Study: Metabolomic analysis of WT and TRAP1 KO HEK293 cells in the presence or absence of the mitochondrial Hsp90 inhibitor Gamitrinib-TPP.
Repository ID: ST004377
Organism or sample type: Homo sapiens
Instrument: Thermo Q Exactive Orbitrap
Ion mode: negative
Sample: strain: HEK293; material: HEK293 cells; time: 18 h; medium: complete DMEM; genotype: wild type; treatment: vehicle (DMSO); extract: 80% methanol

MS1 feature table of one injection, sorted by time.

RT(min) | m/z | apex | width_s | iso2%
8.46 | 238.994 | 2.7e4 | 25 | -
8.48 | 202.026 | 1.8e5 | 202 | -
8.48 | 214.022 | 9.2e4 | 14 | -
8.48 | 141.023 | 7.3e4 | 10 | -
8.48 | 156.067 | 7.0e4 | 12 | -
8.48 | 141.012 | 6.2e4 | 13 | -
8.48 | 422.090 | 4.7e4 | 10 | -
8.48 | 504.094 | 3.4e4 | 10 | -
8.50 | 124.004 | 1.0e5 | 10 | -
8.50 | 280.078 | 9.6e4 | 14 | -
8.50 | 340.087 | 8.0e4 | 10 | -
8.50 | 199.034 | 7.2e4 | 8 | -
8.50 | 356.064 | 4.3e4 | 11 | -
8.50 | 214.049 | 3.9e4 | 13 | -
8.50 | 253.117 | 3.8e4 | 9 | -
8.50 | 362.081 | 3.5e4 | 9 | -
8.52 | 212.060 | 8.9e4 | 15 | -
8.52 | 172.015 | 3.5e4 | 9 | -
8.54 | 196.059 | 3.2e5 | 19 | -
8.54 | 256.068 | 9.0e4 | 17 | -
8.54 | 278.062 | 9.0e4 | 11 | -
8.54 | 274.061 | 5.2e4 | 15 | -
8.54 | 338.071 | 4.9e4 | 12 | -
8.54 | 116.104 | 4.6e4 | 14 | -
8.54 | 354.048 | 3.2e4 | 10 | -
8.54 | 214.057 | 2.9e4 | 10 | -
8.57 | 211.082 | 1.2e5 | 16 | -
8.57 | 267.096 | 1.1e5 | 10 | -
8.57 | 265.081 | 1.1e5 | 10 | -
8.57 | 314.024 | 1.1e5 | 26 | -
8.57 | 187.038 | 8.0e4 | 20 | -
8.57 | 272.013 | 4.5e4 | 24 | -
8.57 | 390.019 | 3.1e4 | 7 | -
8.57 | 407.093 | 2.8e4 | 9 | -
8.59 | 87.020 | 3.8e5 | 37 | -
8.59 | 217.083 | 2.4e5 | 15 | -
8.59 | 117.069 | 7.8e4 | 14 | -
8.59 | 141.011 | 7.4e4 | 49 | -
8.59 | 142.026 | 5.4e4 | 54 | -
8.61 | 280.069 | 4.8e4 | 12 | -
8.61 | 364.038 | 3.9e4 | 12 | -
8.61 | 347.084 | 2.8e4 | 7 | -
8.61 | 519.052 | 2.8e4 | 6 | -
8.63 | 127.997 | 2.5e5 | 7 | -
8.63 | 211.042 | 1.4e5 | 25 | -
8.63 | 301.042 | 1.3e5 | 16 | -
8.63 | 116.068 | 1.2e5 | 11 | -
8.63 | 128.072 | 1.0e5 | 11 | -
8.63 | 594.093 | 4.7e4 | 15 | -
8.65 | 128.046 | 6.3e4 | 16 | -
8.65 | 128.024 | 4.6e4 | 10 | -
8.65 | 128.005 | 3.9e4 | 23 | -
8.65 | 122.033 | 3.6e4 | 69 | -
8.65 | 339.123 | 3.5e4 | 15 | -
8.65 | 115.053 | 3.1e4 | 14 | -
8.65 | 149.046 | 2.8e4 | 10 | -
8.65 | 91.004 | 2.8e4 | 30 | -
8.67 | 430.085 | 4.9e5 | 11 | -
8.67 | 280.104 | 3.5e5 | 12 | -
8.67 | 94.972 | 2.1e5 | 239 | -
8.67 | 443.066 | 1.4e5 | 19 | -
8.67 | 226.013 | 1.3e5 | 20 | -
8.67 | 339.068 | 9.8e4 | 14 | -
8.67 | 732.144 | 7.0e4 | 9 | -
8.67 | 210.043 | 6.3e4 | 14 | -
8.67 | 164.012 | 6.1e4 | 15 | -
8.67 | 437.049 | 6.1e4 | 15 | -
8.67 | 528.061 | 4.8e4 | 11 | -
8.67 | 191.031 | 4.0e4 | 12 | -
8.67 | 119.039 | 3.2e4 | 33 | -
8.67 | 423.070 | 3.2e4 | 9 | -
8.67 | 183.103 | 3.2e4 | 50 | -
8.69 | 361.063 | 3.6e5 | 16 | -
8.69 | 129.033 | 3.1e5 | 16 | -
8.69 | 581.112 | 1.9e5 | 10 | -
8.69 | 105.019 | 1.5e5 | 29 | -
8.69 | 270.047 | 1.4e5 | 20 | 27
8.69 | 512.088 | 1.3e5 | 12 | -
8.69 | 135.045 | 1.3e5 | 47 | -
8.69 | 446.059 | 1.2e5 | 10 | -
8.69 | 337.019 | 7.6e4 | 15 | -
8.69 | 82.030 | 6.3e4 | 23 | -
8.69 | 597.086 | 6.2e4 | 7 | -
8.69 | 421.072 | 6.0e4 | 17 | -
8.69 | 327.997 | 5.6e4 | 11 | -
8.69 | 408.090 | 5.2e4 | 10 | -
8.69 | 506.071 | 4.6e4 | 10 | -
8.69 | 459.040 | 3.7e4 | 17 | -
8.69 | 89.047 | 3.5e4 | 11 | -
8.69 | 559.117 | 3.1e4 | 7 | -
8.69 | 114.089 | 2.9e4 | 5 | -
8.69 | 268.030 | 2.9e4 | 14 | -
8.71 | 155.010 | 4.8e5 | 10 | -
8.71 | 295.034 | 2.4e5 | 14 | -
8.71 | 227.961 | 1.1e5 | 14 | -
8.71 | 355.046 | 8.2e4 | 12 | -
8.71 | 424.068 | 6.3e4 | 7 | -
8.71 | 377.037 | 6.2e4 | 15 | -
8.71 | 490.094 | 5.3e4 | 10 | -
8.71 | 166.009 | 4.5e4 | 11 | -
